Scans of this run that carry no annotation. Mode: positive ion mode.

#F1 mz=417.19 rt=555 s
109.0652, 61
145.1018, 65
237.1284, 61
297.1862, 68
339.1591, 68
339.1979, 62
353.2130, 41
385.1642, 82
399.2209, 81
417.1906, 999

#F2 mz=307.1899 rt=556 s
119.0854, 78
123.1170, 97
133.1010, 92
187.1120, 105
231.1381, 111
243.1748, 118
261.1852, 131
271.1689, 109
289.1793, 269
307.1896, 999

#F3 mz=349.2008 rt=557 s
203.1065, 449
219.1027, 473
229.1228, 529
257.1544, 999
271.1683, 522
285.1851, 588
303.1955, 552
313.1795, 491
331.1909, 754
349.2010, 732

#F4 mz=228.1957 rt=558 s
81.0701, 419
83.0857, 376
95.0856, 999
97.1013, 302
109.1013, 694
119.0857, 199
133.1013, 236
147.1170, 143
175.1483, 791
193.1589, 353

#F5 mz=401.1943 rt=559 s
119.0856, 47
157.1013, 47
173.0958, 41
203.1063, 37
323.1631, 40
341.1746, 41
357.2051, 38
369.1705, 44
383.1837, 37
401.1942, 999

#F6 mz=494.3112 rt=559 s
84.0447, 122
116.0707, 268
119.0860, 45
124.0759, 42
156.1025, 63
248.1649, 136
445.2263, 42
458.2809, 41
476.3014, 999
494.3123, 967

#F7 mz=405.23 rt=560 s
95.0856, 647
109.0650, 614
119.0856, 999
173.0961, 640
253.1216, 613
281.1539, 717
313.1433, 696
327.1587, 610
355.1917, 610
373.1646, 720

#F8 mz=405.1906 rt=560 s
107.0858, 97
159.1172, 93
171.1168, 101
281.1529, 99
299.1641, 89
313.1432, 107
327.1593, 110
373.1641, 125
387.2175, 156
405.1893, 999

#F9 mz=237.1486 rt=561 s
83.0857, 81
85.0286, 97
109.0649, 54
113.0234, 999
121.1014, 53
125.1326, 152
137.0599, 94
155.0706, 88
219.1378, 45
237.1484, 222

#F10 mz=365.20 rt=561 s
107.0857, 803
133.1013, 827
157.1013, 899
227.1427, 984
259.1328, 866
259.1690, 815
269.1534, 795
287.1637, 999
315.1586, 878
347.1869, 981

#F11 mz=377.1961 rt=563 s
197.1326, 253
257.1541, 259
285.1488, 383
299.1640, 472
317.1753, 411
327.1599, 255
341.1746, 244
345.1697, 504
359.1864, 340
377.1953, 999

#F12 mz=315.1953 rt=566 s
119.0859, 93
171.1172, 89
195.1168, 92
199.1120, 86
255.1024, 86
255.1379, 137
269.1544, 117
297.1486, 109
297.1848, 292
315.1957, 999

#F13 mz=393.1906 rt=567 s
119.0857, 187
157.1017, 203
159.1172, 224
255.1382, 196
283.1331, 184
301.1428, 212
315.1582, 227
333.1699, 215
361.1637, 316
393.1947, 999

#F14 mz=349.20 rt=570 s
131.0858, 277
149.0963, 559
183.1174, 205
257.1170, 204
257.1536, 235
271.1699, 300
285.1852, 310
313.1793, 215
331.1906, 607
349.1994, 999

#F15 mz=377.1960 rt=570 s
199.1118, 224
239.1439, 224
257.1546, 263
271.1689, 198
281.1527, 194
299.1646, 341
317.1747, 304
345.1702, 321
359.1861, 197
377.1949, 999

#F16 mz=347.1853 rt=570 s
159.1172, 229
171.1171, 256
185.1326, 282
241.1588, 248
255.1381, 302
269.1529, 374
287.1640, 399
315.1586, 368
329.1747, 388
347.1847, 999

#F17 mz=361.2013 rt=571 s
213.1275, 258
227.1071, 281
241.1237, 350
269.1531, 286
283.1693, 426
301.1431, 338
315.1956, 280
329.1757, 384
343.1913, 393
361.2016, 999

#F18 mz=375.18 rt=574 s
171.1174, 109
195.1172, 103
209.1327, 115
241.1219, 104
269.1536, 134
283.1326, 117
315.1587, 140
343.1537, 139
357.2082, 148
375.1784, 999

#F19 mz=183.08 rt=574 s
95.0492, 53
105.0336, 999
113.9639, 483
131.9744, 231
141.9588, 68
159.9694, 103
183.0807, 220

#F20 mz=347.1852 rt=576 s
171.1173, 215
227.1071, 240
227.1431, 255
241.1578, 223
269.1539, 196
287.1642, 254
301.1800, 212
315.1582, 247
329.1743, 246
347.1846, 999

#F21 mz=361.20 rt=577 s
227.1434, 250
241.1230, 244
269.1531, 276
283.1684, 283
301.1426, 251
301.1787, 270
315.1959, 264
329.1745, 269
343.1905, 398
361.2004, 999

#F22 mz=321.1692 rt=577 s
83.0494, 396
133.1012, 458
161.0961, 314
225.1286, 308
243.1384, 349
253.1227, 301
285.1482, 283
303.1587, 711
303.1958, 294
321.1697, 999

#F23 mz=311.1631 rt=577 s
121.1015, 54
145.1018, 65
159.1173, 66
173.0965, 56
209.1166, 64
209.1333, 96
237.1284, 999
251.1437, 91
279.1380, 360
311.1630, 653

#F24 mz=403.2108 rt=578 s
95.0858, 115
119.0860, 101
121.1012, 104
145.1010, 91
187.1124, 95
237.1655, 90
311.1650, 108
353.1758, 95
385.2021, 139
403.2106, 999

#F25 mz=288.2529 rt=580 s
88.0758, 431
106.0864, 999
227.2006, 217
288.2509, 135

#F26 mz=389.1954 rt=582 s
159.1168, 71
171.1173, 71
241.1229, 83
251.1429, 67
269.1536, 69
297.1485, 94
311.1638, 93
329.1734, 77
357.1691, 120
389.1946, 999

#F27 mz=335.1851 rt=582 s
159.1171, 319
201.0908, 305
215.1070, 347
243.1386, 358
257.1545, 467
275.1287, 499
275.1596, 365
303.1589, 395
317.2114, 325
335.1840, 999

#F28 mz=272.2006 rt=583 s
174.1279, 228
199.1357, 145
200.1429, 13
214.1593, 325
215.1673, 81
272.2008, 999

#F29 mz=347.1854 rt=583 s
159.1172, 208
213.1277, 210
227.1066, 232
255.1380, 212
269.1534, 305
287.1641, 287
315.1583, 305
329.1741, 259
329.2109, 240
347.1841, 999

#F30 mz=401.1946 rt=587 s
107.0858, 28
119.0860, 56
133.1017, 53
145.1014, 52
159.1176, 50
323.1651, 60
369.1716, 55
383.1839, 53
383.2253, 28
401.1956, 999

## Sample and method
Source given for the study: environmental samples
MS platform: Q Exactive
Preparation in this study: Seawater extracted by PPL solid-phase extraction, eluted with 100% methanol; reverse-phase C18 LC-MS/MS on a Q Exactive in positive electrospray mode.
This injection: material: seawater dissolved organic matter; latitude and longitude as deposited: 34.85 N, 121.48 W; extract: PPL solid-phase extraction, methanol elution; method: C18 reverse phase, positive ESI, Q Exactive
Data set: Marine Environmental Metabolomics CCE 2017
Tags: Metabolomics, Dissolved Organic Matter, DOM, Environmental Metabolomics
